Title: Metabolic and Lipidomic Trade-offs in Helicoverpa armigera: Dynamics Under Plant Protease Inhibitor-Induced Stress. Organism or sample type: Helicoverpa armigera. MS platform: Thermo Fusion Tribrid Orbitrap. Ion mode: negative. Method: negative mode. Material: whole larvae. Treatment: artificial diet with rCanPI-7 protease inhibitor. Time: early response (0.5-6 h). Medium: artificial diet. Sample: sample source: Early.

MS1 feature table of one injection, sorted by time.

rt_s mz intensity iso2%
238 974.270 2.1e4 -
238 405.187 9.8e3 -
240 337.199 2.3e4 -
240 437.327 1.2e4 -
240 1022.193 1.0e4 -
242 631.330 3.0e4 -
242 360.714 2.2e4 -
242 397.307 2.1e4 -
242 473.327 1.8e4 -
242 429.285 1.2e4 -
242 270.779 1.2e4 -
242 457.280 1.1e4 -
242 580.337 9.6e3 -
242 699.318 9.6e3 -
244 581.369 4.3e4 -
244 553.314 2.9e4 35
244 384.862 1.1e4 -
245 707.437 1.4e4 -
247 356.280 9.8e3 -
247 546.270 9.3e3 -
249 519.251 9.0e4 32
249 271.228 7.0e4 -
249 351.126 1.3e4 -
249 424.285 1.0e4 -
253 573.313 1.6e4 -
253 418.296 1.4e4 -
253 396.124 9.5e3 -
254 466.293 5.6e4 -
254 583.342 2.3e4 -
254 414.301 1.6e4 -
256 580.361 2.1e4 -
256 608.326 1.1e4 -
256 611.325 1.0e4 -
257 492.309 2.1e4 -
257 712.838 1.8e4 -
259 312.254 3.4e4 -
259 508.876 2.6e4 -
259 595.319 1.7e4 -
259 839.559 1.6e4 -
261 462.299 6.0e4 -
